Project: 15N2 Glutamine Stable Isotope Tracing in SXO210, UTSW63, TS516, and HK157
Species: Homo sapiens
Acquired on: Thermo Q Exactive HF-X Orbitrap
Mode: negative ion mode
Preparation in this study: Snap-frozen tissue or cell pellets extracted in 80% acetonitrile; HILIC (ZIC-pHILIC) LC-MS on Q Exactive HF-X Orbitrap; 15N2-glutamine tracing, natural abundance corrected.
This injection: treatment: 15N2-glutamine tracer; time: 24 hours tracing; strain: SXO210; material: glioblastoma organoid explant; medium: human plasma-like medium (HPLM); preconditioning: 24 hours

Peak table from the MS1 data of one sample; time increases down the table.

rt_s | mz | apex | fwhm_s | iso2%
604 | 77.040 | 1.7e5 | 9 | -
604 | 121.032 | 1.6e5 | 7 | -
604 | 107.036 | 8.0e4 | 8 | -
604 | 125.035 | 5.7e4 | 17 | -
604 | 184.938 | 5.4e4 | 29 | -
604 | 118.051 | 4.3e4 | 20 | -
604 | 164.462 | 4.0e4 | 14 | -
606 | 161.045 | 1.6e5 | 7 | -
606 | 119.059 | 1.3e5 | 20 | -
606 | 165.037 | 1.2e5 | 12 | -
606 | 165.040 | 7.3e4 | 16 | -
606 | 119.038 | 4.5e4 | 23 | -
606 | 141.030 | 4.4e4 | 23 | -
606 | 101.080 | 4.2e4 | 26 | -
606 | 352.104 | 4.0e4 | 16 | -
607 | 121.027 | 1.5e5 | 6 | -
607 | 89.026 | 7.1e4 | 8 | -
607 | 281.248 | 5.3e4 | 58 | -
608 | 241.980 | 1.1e5 | 13 | -
608 | 141.019 | 5.9e4 | 8 | -
608 | 145.087 | 5.6e4 | 21 | -
609 | 99.045 | 5.8e4 | 14 | -
609 | 113.036 | 5.3e4 | 17 | -
609 | 120.057 | 5.2e4 | 30 | -
609 | 145.052 | 5.1e4 | 13 | -
609 | 151.051 | 4.9e4 | 23 | -
609 | 165.579 | 4.1e4 | 19 | -
611 | 269.248 | 5.1e4 | 7 | -
612 | 179.056 | 4.1e4 | 10 | -
613 | 137.940 | 2.8e5 | 117 | -
613 | 77.040 | 1.6e5 | 13 | -
613 | 225.281 | 9.7e4 | 9 | -
613 | 328.925 | 8.7e4 | 15 | -
613 | 119.032 | 6.8e4 | 14 | -
613 | 163.051 | 5.1e4 | 12 | -
613 | 291.083 | 4.5e4 | 7 | -
613 | 127.051 | 4.4e4 | 19 | -
613 | 164.462 | 4.2e4 | 7 | -
614 | 76.970 | 1.8e5 | 8 | -
614 | 124.004 | 6.5e4 | 9 | -
614 | 538.860 | 4.2e4 | 19 | -
614 | 194.946 | 4.0e4 | 14 | -
615 | 94.995 | 1.2e5 | 16 | -
615 | 165.040 | 8.6e4 | 17 | -
616 | 106.041 | 6.7e5 | 7 | -
616 | 156.066 | 5.8e4 | 54 | -
616 | 96.977 | 4.5e4 | 37 | -
616 | 362.906 | 4.3e4 | 15 | -
618 | 162.020 | 4.8e4 | 29 | -
618 | 119.025 | 4.7e4 | 10 | -
618 | 121.020 | 4.1e4 | 13 | -
619 | 275.935 | 4.9e4 | 36 | -
619 | 180.088 | 4.4e4 | 69 | -
620 | 121.039 | 9.2e4 | 29 | -
620 | 188.981 | 4.0e4 | 13 | -
621 | 310.902 | 2.6e5 | 5 | -
621 | 370.868 | 2.4e5 | 10 | -
621 | 292.891 | 2.4e5 | 5 | -
621 | 134.036 | 9.3e4 | 28 | -
621 | 136.051 | 6.1e4 | 9 | -
621 | 199.134 | 5.5e4 | 55 | -
621 | 356.992 | 5.5e4 | 12 | -
621 | 312.172 | 4.9e4 | 6 | -
621 | 154.950 | 4.5e4 | 20 | -
621 | 93.009 | 4.4e4 | 10 | -
621 | 168.050 | 4.2e4 | 12 | -
621 | 139.938 | 4.2e4 | 19 | -
625 | 123.009 | 1.0e5 | 26 | -
625 | 178.972 | 9.8e4 | 21 | -
625 | 147.030 | 7.7e4 | 20 | -
625 | 339.928 | 5.2e4 | 27 | -
627 | 155.071 | 4.5e4 | 29 | -
627 | 128.037 | 4.3e4 | 49 | -
627 | 302.890 | 4.1e4 | 8 | -
628 | 179.014 | 2.4e5 | 66 | -
628 | 187.001 | 1.1e5 | 16 | -
628 | 214.833 | 6.6e4 | 77 | -
628 | 327.181 | 5.9e4 | 15 | -
628 | 164.461 | 5.5e4 | 13 | -
628 | 248.057 | 4.4e4 | 11 | -
628 | 156.030 | 4.2e4 | 9 | -
629 | 121.027 | 1.7e5 | 21 | -
629 | 156.944 | 5.8e4 | 12 | -
629 | 238.108 | 4.8e4 | 34 | -
630 | 77.040 | 2.2e5 | 15 | -
630 | 165.031 | 1.9e5 | 11 | -
630 | 225.283 | 1.6e5 | 13 | -
630 | 235.953 | 1.1e5 | 9 | -
630 | 123.034 | 9.2e4 | 21 | -
630 | 156.994 | 6.1e4 | 62 | -
630 | 118.969 | 5.4e4 | 19 | -
630 | 242.961 | 5.4e4 | 9 | -
630 | 119.025 | 4.6e4 | 12 | -
630 | 88.990 | 4.3e4 | 14 | -
630 | 311.975 | 4.2e4 | 42 | -
632 | 121.054 | 2.6e5 | 8 | -
632 | 121.005 | 2.1e5 | 14 | -
632 | 158.009 | 1.9e5 | 11 | -
632 | 165.036 | 1.9e5 | 11 | -
632 | 210.972 | 1.2e5 | 11 | -
632 | 147.030 | 1.1e5 | 8 | -
632 | 138.028 | 4.7e4 | 77 | -
633 | 155.037 | 5.7e4 | 49 | -
633 | 288.909 | 5.0e4 | 13 | -
633 | 118.051 | 4.4e4 | 46 | -
634 | 87.009 | 5.7e5 | 92 | -
634 | 288.949 | 2.1e5 | 12 | -
634 | 99.009 | 1.5e5 | 36 | -
634 | 237.091 | 4.1e4 | 8 | -
635 | 168.981 | 3.1e5 | 11 | -
635 | 203.056 | 1.0e5 | 11 | -
635 | 366.927 | 6.4e4 | 7 | -
635 | 241.980 | 4.8e4 | 14 | -
637 | 200.986 | 4.7e5 | 9 | -
637 | 343.995 | 1.9e5 | 14 | -
637 | 165.026 | 1.6e5 | 8 | -
637 | 261.073 | 1.3e5 | 9 | -
637 | 370.868 | 1.3e5 | 13 | -
637 | 96.942 | 1.2e5 | 9 | -
637 | 232.883 | 7.2e4 | 7 | -
637 | 89.026 | 6.5e4 | 12 | -
637 | 323.037 | 5.6e4 | 11 | -
637 | 134.916 | 5.1e4 | 11 | -
637 | 194.937 | 4.9e4 | 9 | -
637 | 139.015 | 4.6e4 | 33 | -
637 | 354.993 | 4.3e4 | 13 | -
639 | 98.956 | 3.5e5 | 6 | -
639 | 270.925 | 2.5e5 | 6 | -
639 | 252.914 | 2.1e5 | 5 | -
639 | 291.083 | 2.0e5 | 6 | -
639 | 216.909 | 1.8e5 | 6 | -
639 | 174.937 | 1.4e5 | 6 | -
639 | 178.963 | 1.2e5 | 11 | -
639 | 101.062 | 1.1e5 | 8 | -
639 | 216.919 | 1.1e5 | 11 | -
639 | 194.927 | 1.1e5 | 7 | -
639 | 210.008 | 1.0e5 | 13 | -
639 | 348.902 | 7.5e4 | 6 | -
639 | 98.967 | 7.4e4 | 12 | -
639 | 276.847 | 6.6e4 | 8 | -
639 | 260.873 | 6.6e4 | 7 | -
639 | 298.922 | 6.2e4 | 11 | -
639 | 218.944 | 5.5e4 | 6 | -
639 | 350.860 | 4.8e4 | 12 | -
639 | 97.959 | 4.7e4 | 6 | -
640 | 272.883 | 2.2e5 | 14 | -
640 | 310.902 | 1.8e5 | 11 | -
640 | 282.948 | 6.6e4 | 14 | -
640 | 311.030 | 4.7e4 | 7 | -
641 | 200.945 | 1.6e5 | 12 | -
641 | 121.040 | 6.4e4 | 9 | -
641 | 105.046 | 5.8e4 | 19 | -
641 | 120.057 | 5.7e4 | 18 | -
641 | 146.046 | 4.4e4 | 28 | -
642 | 96.977 | 9.7e4 | 13 | -
642 | 79.957 | 8.2e4 | 13 | -
642 | 396.865 | 5.0e4 | 9 | -
642 | 109.942 | 4.0e4 | 26 | -
643 | 121.004 | 3.9e5 | 6 | -
643 | 311.168 | 3.3e5 | 8 | -
643 | 114.936 | 2.1e5 | 82 | -
643 | 77.040 | 1.8e5 | 19 | -
643 | 233.924 | 1.7e5 | 6 | -
643 | 339.200 | 1.3e5 | 15 | -
643 | 124.004 | 7.9e4 | 15 | -
643 | 148.051 | 7.9e4 | 19 | -
643 | 147.030 | 7.8e4 | 14 | -
643 | 293.891 | 7.0e4 | 6 | -
643 | 347.003 | 6.0e4 | 16 | -
643 | 121.019 | 5.9e4 | 21 | -
643 | 87.047 | 4.7e4 | 8 | -
643 | 112.015 | 4.3e4 | 25 | -
643 | 197.958 | 4.1e4 | 22 | -
643 | 264.944 | 4.1e4 | 33 | -
644 | 102.020 | 2.4e5 | 68 | -
646 | 119.059 | 1.3e5 | 8 | -
646 | 300.490 | 5.7e4 | 32 | -
646 | 302.890 | 4.1e4 | 7 | -
646 | 286.953 | 4.1e4 | 29 | -
647 | 132.057 | 1.2e5 | 14 | -
647 | 246.981 | 1.1e5 | 30 | -
647 | 92.011 | 1.0e5 | 20 | -
647 | 82.030 | 9.8e4 | 3 | -
647 | 93.009 | 4.9e4 | 16 | -
648 | 121.033 | 1.5e5 | 10 | -
648 | 192.955 | 4.9e4 | 11 | -
648 | 139.051 | 4.5e4 | 16 | -
648 | 141.019 | 4.1e4 | 12 | -
649 | 107.025 | 7.8e4 | 9 | -
650 | 85.004 | 2.6e5 | 42 | -
650 | 153.981 | 4.3e4 | 9 | -
651 | 91.030 | 1.5e5 | 9 | -
651 | 145.052 | 7.4e4 | 19 | -
651 | 118.041 | 7.2e4 | 21 | -
651 | 92.025 | 6.9e4 | 12 | -
651 | 80.012 | 4.4e4 | 28 | -
651 | 138.031 | 4.4e4 | 35 | -
653 | 83.025 | 5.6e5 | 10 | -
653 | 165.015 | 4.8e5 | 18 | -
653 | 165.007 | 1.7e5 | 16 | -
653 | 136.051 | 8.2e4 | 18 | -
653 | 134.036 | 8.0e4 | 25 | -
653 | 110.036 | 6.3e4 | 15 | -
653 | 124.051 | 6.1e4 | 36 | -
653 | 233.978 | 5.0e4 | 22 | -
653 | 352.105 | 3.9e4 | 25 | -
653 | 247.022 | 3.9e4 | 20 | -
654 | 210.931 | 1.6e5 | 67 | -
654 | 121.039 | 7.1e4 | 16 | -
654 | 96.977 | 5.7e4 | 30 | -
654 | 212.835 | 4.1e4 | 33 | -
655 | 141.019 | 5.7e4 | 18 | -
656 | 259.920 | 4.4e4 | 27 | -
657 | 78.959 | 2.6e5 | 25 | -
657 | 225.281 | 1.4e5 | 22 | -
657 | 72.009 | 6.7e4 | 36 | -
657 | 260.976 | 5.0e4 | 13 | -
657 | 154.966 | 4.8e4 | 15 | -
657 | 163.051 | 4.3e4 | 15 | -
657 | 328.984 | 4.2e4 | 30 | -
662 | 155.037 | 4.5e4 | 12 | -
663 | 165.030 | 1.7e5 | 12 | -
663 | 77.040 | 1.4e5 | 7 | -
663 | 121.027 | 1.3e5 | 8 | -
663 | 87.047 | 4.5e4 | 16 | -
663 | 113.036 | 4.3e4 | 28 | -
663 | 299.026 | 4.2e4 | 7 | -
664 | 325.184 | 5.6e5 | 5 | -
664 | 311.168 | 4.9e5 | 5 | -
664 | 265.148 | 4.3e5 | 5 | -
664 | 339.200 | 2.2e5 | 5 | -
664 | 225.281 | 1.3e5 | 5 | -
664 | 297.153 | 1.1e5 | 6 | -
664 | 282.207 | 7.2e4 | 5 | -
664 | 297.243 | 6.1e4 | 11 | -
664 | 130.041 | 5.1e4 | 9 | -
664 | 262.976 | 3.9e4 | 35 | -
666 | 124.004 | 7.0e4 | 18 | -
666 | 179.056 | 5.1e4 | 41 | -
667 | 158.127 | 5.3e4 | 13 | -
668 | 165.983 | 6.7e4 | 15 | -
668 | 344.958 | 6.0e4 | 27 | -
668 | 302.948 | 5.7e4 | 28 | -
668 | 166.026 | 4.7e4 | 20 | -
668 | 139.004 | 4.3e4 | 20 | -
669 | 154.965 | 4.0e5 | 12 | -
674 | 77.040 | 1.3e5 | 12 | -
674 | 139.051 | 3.9e4 | 6 | -
675 | 173.009 | 7.6e4 | 11 | -
676 | 121.038 | 1.1e5 | 18 | -
676 | 196.983 | 4.7e4 | 8 | -
677 | 155.004 | 1.9e5 | 6 | -
677 | 161.045 | 1.8e5 | 74 | -
677 | 225.283 | 1.8e5 | 8 | -
677 | 99.009 | 1.3e5 | 19 | -
677 | 298.932 | 6.3e4 | 7 | -
677 | 300.489 | 5.4e4 | 16 | -
677 | 269.212 | 4.1e4 | 16 | -
677 | 247.022 | 4.1e4 | 21 | -
678 | 338.984 | 1.7e5 | 15 | -
678 | 416.962 | 1.5e5 | 6 | -
678 | 175.024 | 1.5e5 | 11 | -
678 | 161.894 | 1.0e5 | 6 | -
678 | 168.027 | 8.5e4 | 8 | -
678 | 141.019 | 8.0e4 | 12 | -
678 | 147.030 | 6.9e4 | 20 | -
678 | 165.578 | 6.5e4 | 12 | -
678 | 155.037 | 5.5e4 | 14 | -
678 | 233.978 | 5.2e4 | 16 | -
678 | 330.034 | 4.7e4 | 14 | -
678 | 99.045 | 4.4e4 | 13 | -
678 | 164.462 | 4.2e4 | 12 | -
678 | 156.066 | 4.1e4 | 57 | -
678 | 275.935 | 4.0e4 | 11 | -
682 | 164.994 | 6.1e4 | 13 | -
683 | 238.870 | 6.3e5 | 8 | -
683 | 162.893 | 3.8e5 | 9 | -
683 | 239.871 | 3.0e5 | 9 | -
683 | 160.893 | 2.8e5 | 8 | -
683 | 159.894 | 2.6e5 | 8 | -
683 | 265.148 | 2.5e5 | 5 | -
683 | 156.895 | 2.4e5 | 8 | -
683 | 161.894 | 1.6e5 | 6 | -
683 | 137.035 | 8.8e4 | 27 | -
683 | 281.248 | 6.1e4 | 16 | -
683 | 242.985 | 4.9e4 | 23 | -
683 | 127.004 | 3.9e4 | 16 | -
683 | 297.243 | 3.9e4 | 28 | -
684 | 237.871 | 5.9e5 | 8 | -
684 | 234.872 | 5.0e5 | 8 | -
684 | 236.870 | 3.9e5 | 7 | -
684 | 242.873 | 3.4e5 | 11 | -
684 | 318.848 | 2.7e5 | 8 | -
684 | 114.936 | 2.4e5 | 15 | -
684 | 125.899 | 1.8e5 | 5 | -
684 | 315.848 | 1.8e5 | 6 | -
684 | 316.847 | 1.5e5 | 9 | -
684 | 91.030 | 1.5e5 | 9 | -
684 | 312.849 | 1.5e5 | 8 | -
684 | 148.052 | 1.3e5 | 7 | -
684 | 158.893 | 1.2e5 | 8 | -
684 | 124.051 | 1.1e5 | 5 | -
684 | 320.850 | 1.1e5 | 8 | -
684 | 97.041 | 1.0e5 | 9 | -
684 | 314.848 | 8.8e4 | 11 | -
684 | 107.025 | 8.1e4 | 11 | -
684 | 134.036 | 8.1e4 | 14 | -
684 | 82.030 | 7.6e4 | 13 | -
684 | 110.036 | 7.5e4 | 14 | -
684 | 125.035 | 6.8e4 | 22 | -
684 | 145.052 | 6.7e4 | 5 | -
684 | 152.046 | 5.9e4 | 5 | -
684 | 241.870 | 5.4e4 | 5 | -
684 | 157.014 | 5.2e4 | 5 | -
684 | 313.053 | 4.9e4 | 14 | -
684 | 102.028 | 4.7e4 | 22 | -
684 | 119.025 | 4.5e4 | 5 | -
684 | 120.057 | 4.0e4 | 16 | -
684 | 118.969 | 3.9e4 | 5 | -
688 | 121.004 | 2.6e5 | 6 | -
688 | 99.009 | 8.5e4 | 5 | -
688 | 111.000 | 6.0e4 | 12 | -
688 | 87.010 | 4.0e4 | 16 | -
689 | 209.934 | 5.1e4 | 27 | -
690 | 121.039 | 9.5e4 | 7 | -
691 | 165.024 | 3.8e5 | 6 | -
691 | 77.040 | 2.0e5 | 7 | -
691 | 155.004 | 1.7e5 | 11 | -
691 | 165.001 | 1.1e5 | 11 | -
691 | 292.958 | 8.0e4 | 7 | -
691 | 353.028 | 7.7e4 | 36 | -
691 | 155.947 | 7.5e4 | 8 | -
691 | 123.036 | 6.7e4 | 7 | -
691 | 92.011 | 6.4e4 | 11 | -
691 | 215.067 | 6.3e4 | 3 | -
691 | 327.181 | 6.2e4 | 25 | -
691 | 212.835 | 6.0e4 | 19 | -
691 | 136.051 | 5.3e4 | 9 | -
691 | 133.014 | 5.2e4 | 26 | -
691 | 109.942 | 4.6e4 | 13 | -
691 | 197.958 | 4.6e4 | 16 | -
691 | 121.034 | 4.5e4 | 7 | -
691 | 356.898 | 4.1e4 | 22 | -
691 | 184.938 | 4.0e4 | 23 | -
692 | 126.017 | 2.9e5 | 25 | -
692 | 143.071 | 1.8e5 | 25 | -
692 | 225.283 | 1.6e5 | 6 | -
692 | 178.972 | 1.4e5 | 18 | -
692 | 99.009 | 1.0e5 | 13 | -
692 | 207.051 | 1.0e5 | 16 | -
692 | 94.995 | 9.4e4 | 21 | -
692 | 116.072 | 6.6e4 | 14 | -
692 | 141.019 | 5.5e4 | 16 | -
692 | 89.026 | 5.0e4 | 21 | -
692 | 127.040 | 5.0e4 | 21 | -
692 | 352.105 | 4.2e4 | 8 | -
692 | 194.946 | 4.0e4 | 36 | -
692 | 180.088 | 3.9e4 | 18 | -
692 | 225.062 | 3.9e4 | 14 | -
694 | 121.054 | 2.0e5 | 7 | -
694 | 170.997 | 7.1e4 | 7 | -
694 | 173.082 | 4.6e4 | 30 | -
694 | 326.187 | 4.2e4 | 23 | -
694 | 138.987 | 3.9e4 | 32 | -
696 | 165.067 | 5.0e4 | 15 | -
696 | 129.039 | 4.0e4 | 15 | -
696 | 269.249 | 3.9e4 | 23 | -
696 | 269.212 | 3.9e4 | 12 | -
697 | 121.005 | 3.1e5 | 5 | -
697 | 165.057 | 3.0e5 | 5 | -
697 | 121.026 | 1.8e5 | 8 | -
697 | 406.902 | 1.6e5 | 36 | -
697 | 238.994 | 7.1e4 | 11 | -
697 | 388.892 | 6.5e4 | 20 | -
697 | 156.944 | 6.3e4 | 5 | -
697 | 165.040 | 6.1e4 | 18 | -
697 | 238.108 | 5.8e4 | 26 | -
697 | 280.957 | 5.7e4 | 22 | -
697 | 156.994 | 4.8e4 | 26 | -
697 | 318.921 | 4.2e4 | 13 | -
697 | 239.140 | 4.1e4 | 7 | -
697 | 152.035 | 3.9e4 | 18 | -
701 | 77.040 | 3.2e5 | 7 | -
701 | 83.025 | 2.8e5 | 6 | -
701 | 125.900 | 2.7e5 | 7 | -
701 | 191.020 | 1.9e5 | 22 | -
701 | 235.953 | 1.3e5 | 6 | -
701 | 214.981 | 1.0e5 | 19 | -
701 | 135.971 | 8.9e4 | 16 | -
701 | 288.909 | 7.6e4 | 13 | -
701 | 164.461 | 7.1e4 | 4 | -
701 | 164.148 | 6.5e4 | 15 | -
701 | 140.986 | 5.6e4 | 18 | -
701 | 155.038 | 5.5e4 | 14 | -
701 | 164.462 | 4.9e4 | 8 | -
701 | 96.971 | 4.3e4 | 8 | -
702 | 94.993 | 9.9e4 | 22 | -
703 | 93.034 | 5.7e5 | 13 | -
703 | 114.936 | 3.0e5 | 21 | -
703 | 225.281 | 2.1e5 | 11 | -
